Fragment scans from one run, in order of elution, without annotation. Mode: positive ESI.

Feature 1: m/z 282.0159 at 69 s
**DOMINANT (>70%)** 180.041; 247.187
**MAJOR (30-70%)** 265.239
**MINOR (10-30%)** 263.181; 181.985; 181.052; 149.040; 163.109; 191.103; 153.068
**TRACE (<10%)** 139.099; 245.228; 263.999; 121.089; 151.038; 177.074; 111.091; 109.110; 203.110; 262.067; 165.137; 209.210; 249.033; 135.107; 232.067; 179.114; 248.134; 211.992

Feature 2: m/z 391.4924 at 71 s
**DOMINANT (>70%)** 148.993
**MINOR (10-30%)** 166.978; 279.035; 268.119; 345.147
**TRACE (<10%)** 149.985; 374.068; 121.108; 373.126; 182.163; 113.054; 267.049; 372.117; 259.957; 354.897; 389.195; 180.972; 360.049; 363.981; 316.959; 291.090; 261.962; 375.361; 335.039; 280.130; 389.772

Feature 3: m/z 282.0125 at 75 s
**DOMINANT (>70%)** 180.046; 247.143
**MAJOR (30-70%)** 265.171
**MINOR (10-30%)** 263.312; 149.068; 163.136; 182.047; 121.100
**TRACE (<10%)** 181.089; 177.170; 191.124; 184.140; 248.297; 245.149; 252.124; 183.083; 153.164; 151.158; 175.084; 260.316; 264.066; 125.110; 150.021; 123.150; 141.017; 167.103; 136.992; 249.149

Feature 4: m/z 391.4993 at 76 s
**DOMINANT (>70%)** 148.974
**MINOR (10-30%)** 166.967; 279.103; 268.118; 278.775
**TRACE (<10%)** 374.207; 149.970; 372.213; 237.076; 167.979; 344.986; 291.119; 121.052; 249.087; 182.037; 335.216; 195.093; 346.982; 267.082; 375.251; 261.051; 348.097; 371.961; 253.216; 280.205; 260.804; 221.173; 113.125

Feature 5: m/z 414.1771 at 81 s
**DOMINANT (>70%)** 301.116
**MAJOR (30-70%)** 300.903; 271.074
**MINOR (10-30%)** 396.173; 368.179; 397.019; 394.235; 378.200; 395.069; 302.078; 395.903; 304.678; 396.332; 397.179; 385.968; 369.943; 315.303; 272.077; 160.043; 245.089; 188.990
**TRACE (<10%)** 396.809; 240.959; 170.968; 270.016; 263.292; 295.201; 255.272

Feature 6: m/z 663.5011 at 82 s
**DOMINANT (>70%)** 607.270; 551.248
**MAJOR (30-70%)** 552.277; 495.219
**MINOR (10-30%)** 608.257; 496.191
**TRACE (<10%)** 607.655; 551.533; 608.626; 553.214; 615.934; 497.144; 549.207; 336.120; 644.768; 649.238; 561.115; 620.025; 455.303; 465.741; 598.925; 605.056; 553.475; 413.302; 621.803; 476.522; 505.838; 413.053

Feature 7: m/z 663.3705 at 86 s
**DOMINANT (>70%)** 607.298; 551.267
**MAJOR (30-70%)** 495.246; 608.271
**MINOR (10-30%)** 552.207; 496.225
**TRACE (<10%)** 552.418; 497.231; 646.124; 608.449; 643.665; 633.163; 549.178; 468.255; 553.253; 553.594; 628.018; 607.750; 616.517; 617.086; 489.951; 644.077; 498.585; 543.084; 600.628; 646.845; 264.959; 600.899

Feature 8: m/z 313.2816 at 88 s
**DOMINANT (>70%)** 295.021; 293.102; 294.076; 289.773; 255.933
**MAJOR (30-70%)** 283.959; 296.147; 271.992; 155.958; 300.178; 212.077; 169.208; 297.108; 137.116; 282.029; 133.058; 254.135; 288.803; 239.143
**MINOR (10-30%)** 219.053; 213.834; 238.241; 227.241; 163.053; 160.971; 213.177; 228.085; 294.310

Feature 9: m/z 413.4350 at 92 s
**DOMINANT (>70%)** 301.061
**MAJOR (30-70%)** 170.993; 395.102
**MINOR (10-30%)** 377.330; 302.085; 394.252; 333.992; 393.873; 367.027; 188.935
**TRACE (<10%)** 189.960; 267.116; 285.084; 372.053; 243.084; 244.115; 398.090; 305.153; 396.991; 396.133; 389.121; 395.698; 378.058; 388.373; 218.125; 197.959; 207.084; 288.022

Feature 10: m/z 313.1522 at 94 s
**DOMINANT (>70%)** 256.018; 297.033
**MAJOR (30-70%)** 293.146; 296.019; 201.073; 199.981; 294.954; 168.973; 212.061; 257.010; 226.928; 279.147; 237.189; 293.866; 109.150
**MINOR (10-30%)** 219.142; 270.004; 248.209; 294.177; 198.959; 123.089; 155.924; 254.003; 181.210; 215.015; 265.959; 135.094; 182.959

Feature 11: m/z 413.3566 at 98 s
**DOMINANT (>70%)** 301.100
**MINOR (10-30%)** 394.999; 302.001; 257.227; 394.258; 413.357; 379.087; 325.230; 369.053; 396.340; 397.290; 188.995; 393.689
**TRACE (<10%)** 287.803; 397.112; 378.188; 121.990; 355.147; 253.178; 367.084; 167.115; 328.272; 365.820; 377.305; 363.898; 377.024; 163.007; 206.115

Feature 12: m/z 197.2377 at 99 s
**DOMINANT (>70%)** 107.053; 141.029; 169.169
**MAJOR (30-70%)** 137.116; 177.178; 177.957; 133.042
**MINOR (10-30%)** 113.080

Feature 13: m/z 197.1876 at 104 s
**DOMINANT (>70%)** 177.122; 169.078; 150.990
**MAJOR (30-70%)** 177.990
**MINOR (10-30%)** 166.895; 136.114; 167.093; 154.889
**TRACE (<10%)** 163.143; 178.955; 145.081

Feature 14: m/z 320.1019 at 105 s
**DOMINANT (>70%)** 301.061
**MAJOR (30-70%)** 290.061; 211.017
**MINOR (10-30%)** 302.032; 300.084; 283.136; 212.115
**TRACE (<10%)** 181.033; 161.955; 150.884; 265.008; 284.053; 234.962; 266.116; 240.956; 247.045; 303.241; 272.078; 282.038; 206.109; 132.991; 213.265; 274.166; 189.891; 290.958; 278.243; 223.084; 151.987

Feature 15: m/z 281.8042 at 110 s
**DOMINANT (>70%)** 180.026; 247.139; 265.183
**MAJOR (30-70%)** 137.026
**MINOR (10-30%)** 135.173; 153.092; 177.169; 263.088; 149.147; 181.083; 163.104; 184.142
**TRACE (<10%)** 111.138; 109.113; 121.154; 107.136; 148.071; 165.084; 191.115; 123.087; 125.118; 168.031; 248.118; 249.109; 151.102; 237.168; 221.016; 128.088

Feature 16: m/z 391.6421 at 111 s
**DOMINANT (>70%)** 148.929
**MAJOR (30-70%)** 279.049
**MINOR (10-30%)** 167.010; 268.107; 149.984
**TRACE (<10%)** 267.130; 168.046; 280.022; 113.063; 121.016; 182.066; 373.132; 260.865; 211.023; 375.109; 229.161; 227.082; 291.050; 335.186; 334.934; 372.230; 374.355; 173.086; 292.065; 309.169; 321.271; 349.018; 375.317

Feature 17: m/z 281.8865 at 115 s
**DOMINANT (>70%)** 180.028; 247.174
**MAJOR (30-70%)** 265.202
**MINOR (10-30%)** 137.081; 181.026; 263.102; 149.111; 182.011; 153.046; 135.156; 123.115
**TRACE (<10%)** 163.014; 121.056; 109.144; 191.099; 177.084; 167.109; 245.151; 261.989; 111.098; 165.154; 163.174; 107.078; 168.149; 147.997; 150.014; 125.093; 195.092

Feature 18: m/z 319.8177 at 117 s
**DOMINANT (>70%)** 301.062
**MAJOR (30-70%)** 211.059
**MINOR (10-30%)** 282.995; 302.060; 265.041; 290.102; 212.093
**TRACE (<10%)** 234.977; 247.058; 240.957; 302.970; 165.010; 300.114; 181.026; 189.964; 283.993; 241.959; 207.002; 228.143; 251.009

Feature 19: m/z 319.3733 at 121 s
**DOMINANT (>70%)** 301.032
**MAJOR (30-70%)** 211.048; 301.980
**MINOR (10-30%)** 283.026; 265.042
**TRACE (<10%)** 300.034; 241.064; 290.013; 247.023; 284.115; 235.090; 272.079; 161.913; 212.021; 266.093; 255.083; 236.015; 207.144; 299.231; 290.953; 287.076; 303.053; 313.053; 242.053

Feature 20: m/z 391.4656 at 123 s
**DOMINANT (>70%)** 148.969
**MINOR (10-30%)** 166.972; 279.071; 268.169
**TRACE (<10%)** 149.943; 278.714; 375.151; 113.032; 260.322; 182.044; 373.113; 372.230; 280.106; 235.000; 358.125; 269.164; 260.765; 211.146; 388.296; 267.157; 217.052; 335.193; 389.931; 121.079; 361.941; 363.992; 323.108; 251.011

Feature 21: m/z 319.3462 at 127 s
**DOMINANT (>70%)** 301.057
**MINOR (10-30%)** 211.056; 265.042; 302.065
**TRACE (<10%)** 283.078; 290.055; 161.866; 235.034; 299.962; 164.979; 240.854; 257.897; 308.101; 241.092; 211.997; 282.116; 159.053; 254.126; 247.131

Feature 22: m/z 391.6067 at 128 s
**DOMINANT (>70%)** 148.996
**MINOR (10-30%)** 167.006; 278.975; 268.165; 150.010
**TRACE (<10%)** 267.103; 260.316; 374.136; 260.922; 375.100; 182.149; 389.694; 121.081; 369.849; 113.122; 269.168; 373.275; 345.084; 372.055; 259.937; 283.288; 309.086; 173.121; 114.044; 197.003; 249.084; 263.146

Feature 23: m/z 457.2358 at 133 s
**DOMINANT (>70%)** 425.152
**MINOR (10-30%)** 410.087; 426.155
**TRACE (<10%)** 439.221; 328.118; 147.097; 440.022; 446.322; 338.117; 427.174; 427.466; 441.168

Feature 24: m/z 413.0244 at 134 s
**DOMINANT (>70%)** 301.069
**MAJOR (30-70%)** 393.209
**MINOR (10-30%)** 377.290; 395.017; 379.128; 396.931
**TRACE (<10%)** 394.166; 366.989; 191.110; 381.205; 231.032; 396.290; 365.272; 251.942; 121.118; 189.046; 395.993; 269.208; 188.773; 170.903; 308.207; 302.170; 259.306; 408.475; 277.024; 363.272; 236.745; 262.991

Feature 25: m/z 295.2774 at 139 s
**DOMINANT (>70%)** 161.062
**MAJOR (30-70%)** 276.026
**MINOR (10-30%)** 277.056; 231.081; 275.217; 249.020; 205.053; 265.983
**TRACE (<10%)** 272.803; 138.968; 166.991; 162.011; 211.043; 209.266; 259.053; 259.246; 172.022; 266.219; 215.022; 249.142; 254.803; 251.022; 277.964; 258.043; 247.178; 233.053; 267.136; 182.115

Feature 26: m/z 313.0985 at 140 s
**DOMINANT (>70%)** 295.082
**MAJOR (30-70%)** 293.183; 255.997; 296.142
**MINOR (10-30%)** 294.139; 179.001; 277.097; 194.248; 253.118; 257.011; 266.990; 271.095; 191.079; 219.163; 254.991; 276.273; 269.041; 281.905; 199.883; 211.041; 176.059; 183.990; 237.100; 167.054; 149.093
**TRACE (<10%)** 199.053; 135.068; 109.118

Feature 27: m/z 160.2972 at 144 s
**DOMINANT (>70%)** 141.901
**MAJOR (30-70%)** 128.906
**MINOR (10-30%)** 114.922; 141.119; 132.022; 117.991; 140.864
**TRACE (<10%)** 138.020

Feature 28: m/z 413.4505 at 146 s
**DOMINANT (>70%)** 301.110
**MINOR (10-30%)** 395.976; 303.201; 377.222; 178.899; 396.235; 171.017; 398.131; 189.005; 302.100; 369.168; 378.245; 192.037; 354.152; 312.983
**TRACE (<10%)** 290.834; 161.029; 137.141; 233.035; 355.013; 323.939; 132.053; 248.084; 367.428; 341.164; 394.321; 368.106; 279.960

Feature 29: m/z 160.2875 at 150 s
**DOMINANT (>70%)** 141.915; 115.083; 141.017
**MAJOR (30-70%)** 139.938
**MINOR (10-30%)** 132.053
**TRACE (<10%)** 118.083

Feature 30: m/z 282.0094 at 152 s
**DOMINANT (>70%)** 180.041; 247.193
**MAJOR (30-70%)** 265.217
**MINOR (10-30%)** 135.122; 263.094; 163.132; 262.042; 182.017; 191.122; 177.155; 264.089
**TRACE (<10%)** 245.264; 181.078; 123.148; 244.000; 137.129; 167.110; 111.128; 178.078; 198.204; 152.984; 248.055; 165.085; 251.991; 153.973; 149.018; 226.035; 121.031

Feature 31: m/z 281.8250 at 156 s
**DOMINANT (>70%)** 180.023; 265.216; 247.215
**MAJOR (30-70%)** 263.098
**MINOR (10-30%)** 135.139; 177.114; 262.126; 181.990; 123.124; 149.064; 181.040; 163.113; 139.098; 152.962
**TRACE (<10%)** 109.084; 245.091; 137.142; 209.094; 114.110; 121.120; 203.229; 244.026; 148.051; 252.070; 120.063; 197.036; 225.021; 142.046

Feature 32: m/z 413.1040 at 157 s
**DOMINANT (>70%)** 301.048
**MINOR (10-30%)** 395.043; 368.112; 377.275; 386.087; 188.938
**TRACE (<10%)** 396.284; 394.175; 170.936; 397.265; 190.091; 294.074; 260.089; 299.334; 191.043; 183.098; 393.348; 133.116; 392.866; 267.834; 256.022; 395.291; 353.025; 277.084; 259.211; 336.099; 375.022; 393.107

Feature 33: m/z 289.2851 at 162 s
**DOMINANT (>70%)** 271.029
**MAJOR (30-70%)** 211.006
**MINOR (10-30%)** 253.033; 272.011; 241.051; 225.036; 260.094; 209.016
**TRACE (<10%)** 270.040; 206.855; 243.168; 242.870; 247.928; 199.803; 202.116; 129.965; 212.038; 207.090; 202.928; 225.126; 219.115; 134.053; 153.115; 203.928; 272.976; 201.178; 161.053; 176.084

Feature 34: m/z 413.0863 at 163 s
**DOMINANT (>70%)** 301.058
**MAJOR (30-70%)** 393.090; 189.011; 302.055; 394.271
**MINOR (10-30%)** 394.935; 170.881; 377.143; 411.414; 264.210; 349.988; 330.249; 287.204; 371.946; 245.116; 327.130; 401.130; 380.087; 133.127; 252.076; 240.116; 388.928; 324.116; 286.129; 371.235
**TRACE (<10%)** 280.069; 195.053; 377.300

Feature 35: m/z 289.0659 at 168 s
**DOMINANT (>70%)** 271.039
**MAJOR (30-70%)** 210.994
**MINOR (10-30%)** 269.020
**TRACE (<10%)** 241.007; 224.937; 269.998; 201.084; 131.016; 258.973; 253.076; 183.022; 223.138; 229.033; 281.834; 157.147; 270.140; 151.053; 248.022; 196.960; 273.178; 244.241; 260.022; 239.084; 214.928; 243.110; 182.053; 129.904; 272.091

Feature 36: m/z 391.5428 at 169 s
**DOMINANT (>70%)** 148.964
**MAJOR (30-70%)** 279.016
**MINOR (10-30%)** 166.975; 268.117; 280.045; 267.145; 149.990
**TRACE (<10%)** 269.104; 373.085; 113.089; 335.245; 121.110; 372.038; 182.023; 372.251; 309.116; 259.957; 331.955; 366.045; 372.863; 375.062; 374.009; 306.241; 251.117; 207.146; 283.181; 170.895; 389.739

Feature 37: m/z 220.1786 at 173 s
**DOMINANT (>70%)** 202.057
**MAJOR (30-70%)** 161.207
**MINOR (10-30%)** 200.982; 163.132; 109.077; 151.084; 175.084
**TRACE (<10%)** 203.209; 120.053; 177.178; 164.990; 205.051

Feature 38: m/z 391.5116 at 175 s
**DOMINANT (>70%)** 148.990
**MAJOR (30-70%)** 279.046; 166.970
**MINOR (10-30%)** 268.101; 150.037; 267.038
**TRACE (<10%)** 278.781; 375.094; 373.993; 373.032; 121.099; 271.103; 260.006; 387.903; 362.302; 389.057; 372.056; 167.991; 268.983; 258.084; 377.181; 388.440; 263.906; 361.884; 310.017; 386.897; 249.074; 199.044

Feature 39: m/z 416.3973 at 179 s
**DOMINANT (>70%)** 245.092
**MAJOR (30-70%)** 228.051
**MINOR (10-30%)** 246.039; 172.073
**TRACE (<10%)** 400.106; 397.177; 398.068; 399.024; 271.241; 154.007; 182.011; 399.209; 227.087; 387.205; 339.296; 247.177

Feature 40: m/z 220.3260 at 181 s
**DOMINANT (>70%)** 161.125; 201.146; 162.974; 168.990
**MAJOR (30-70%)** 202.169; 187.897; 135.024; 176.991; 173.022; 176.053
**MINOR (10-30%)** 190.896; 105.115; 185.021; 159.178; 165.021; 163.197
**TRACE (<10%)** 217.957; 183.115

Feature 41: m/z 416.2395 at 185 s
**DOMINANT (>70%)** 245.093; 228.054
**MAJOR (30-70%)** 397.172; 400.360; 399.133; 154.077
**MINOR (10-30%)** 398.062; 352.936; 385.053; 355.093; 414.251; 330.852; 368.803; 246.021; 370.099; 398.768; 172.016; 189.928; 351.962; 384.141; 271.156; 249.059; 356.302
**TRACE (<10%)** 398.211; 244.117; 147.095; 182.029; 289.992

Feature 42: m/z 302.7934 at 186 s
**DOMINANT (>70%)** 283.053; 284.053
**MAJOR (30-70%)** 285.072
**TRACE (<10%)** 168.959; 280.701; 273.037; 271.016; 214.047; 248.022; 170.103; 275.057; 227.020; 265.062; 286.079; 210.990; 189.178; 169.099; 183.022; 230.022; 256.179; 242.015; 231.049

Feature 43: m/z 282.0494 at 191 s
**DOMINANT (>70%)** 180.021; 247.187
**MAJOR (30-70%)** 265.217
**MINOR (10-30%)** 163.105; 182.084; 152.967; 121.118; 180.965; 263.173; 135.107; 245.073; 191.015; 177.060; 221.114; 151.136; 137.087
**TRACE (<10%)** 198.198; 248.107; 165.112; 128.095; 219.969; 246.871; 149.029; 261.920; 107.083; 189.132; 266.066; 178.933

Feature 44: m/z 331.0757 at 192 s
**DOMINANT (>70%)** 313.105
**MINOR (10-30%)** 313.988; 169.071; 285.020; 313.383; 267.016
**TRACE (<10%)** 311.842; 312.227; 285.867; 198.982; 287.303; 240.928; 311.005; 207.991; 283.023; 129.053; 270.107; 277.710; 213.081; 277.053; 295.058; 182.991; 314.992

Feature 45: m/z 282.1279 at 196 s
**DOMINANT (>70%)** 180.050; 247.220
**MAJOR (30-70%)** 265.251
**MINOR (10-30%)** 149.096; 248.228; 121.066; 182.070; 263.136; 123.110; 153.070; 262.051; 264.098; 177.172; 165.086
**TRACE (<10%)** 163.146; 239.107; 151.116; 166.073; 184.059; 128.053; 139.129; 109.072; 212.204; 148.049; 180.980; 135.173; 137.080; 245.287

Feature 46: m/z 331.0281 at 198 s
**DOMINANT (>70%)** 313.058
**MINOR (10-30%)** 313.269; 169.049; 313.994; 285.069
**TRACE (<10%)** 312.021; 311.028; 267.052; 286.022; 314.185; 309.179; 222.241; 324.334; 242.178; 237.192; 276.147; 320.209; 299.140; 162.022; 220.144; 295.040; 313.759

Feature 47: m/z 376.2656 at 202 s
**DOMINANT (>70%)** 358.086; 251.127
**MAJOR (30-70%)** 159.136; 171.092; 300.039; 359.124
**MINOR (10-30%)** 357.065; 280.056; 249.177; 201.084; 231.969; 318.085; 317.899; 147.003; 197.165; 250.091; 317.034; 165.053; 149.036; 179.131; 328.209; 373.170; 228.099; 160.092; 374.714; 155.022; 301.200; 252.094

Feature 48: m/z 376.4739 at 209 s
**DOMINANT (>70%)** 358.103; 300.071
**MINOR (10-30%)** 318.021; 359.134; 301.075; 251.092; 360.112; 357.131
**TRACE (<10%)** 345.087; 319.046; 197.043; 339.155; 171.144; 340.010; 182.105; 374.282; 255.008; 223.108; 347.074; 304.093; 353.678; 157.058; 158.053; 345.833; 159.045; 301.943; 215.022; 230.087

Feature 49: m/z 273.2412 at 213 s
**DOMINANT (>70%)** 255.058
**MINOR (10-30%)** 256.017; 237.001; 209.058; 195.078; 254.091
**TRACE (<10%)** 253.083; 214.022; 144.067; 118.116; 238.044; 241.975; 196.086; 211.114; 110.065; 111.084; 175.053; 182.102; 217.092; 226.027; 192.928; 211.991; 232.127; 235.898; 183.080; 229.959; 228.121

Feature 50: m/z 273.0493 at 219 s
**DOMINANT (>70%)** 255.072
**MAJOR (30-70%)** 252.936; 226.112; 254.080; 245.140; 217.060; 240.976; 253.117
**MINOR (10-30%)** 227.099; 143.981; 225.104; 161.024; 227.954; 255.995; 228.111; 237.085; 154.991; 196.960; 229.007; 250.803; 242.964; 151.053; 230.024; 163.053; 159.141; 122.084; 252.303; 173.116

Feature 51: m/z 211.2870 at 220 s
**DOMINANT (>70%)** 183.051
**MAJOR (30-70%)** 181.139; 138.015
**MINOR (10-30%)** 155.012; 191.098; 102.869; 166.053; 193.959; 193.031; 192.209
**TRACE (<10%)** 123.015; 109.959; 148.928; 179.084; 137.146; 167.053; 133.146; 159.927

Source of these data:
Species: Fungi
Acquired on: amaZon X
Preparation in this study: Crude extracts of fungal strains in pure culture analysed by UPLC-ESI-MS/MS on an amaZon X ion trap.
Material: crude extract of pure fungal culture
Setting: root endosphere isolate
Method: UPLC-ESI-MS/MS, amaZon X
Title: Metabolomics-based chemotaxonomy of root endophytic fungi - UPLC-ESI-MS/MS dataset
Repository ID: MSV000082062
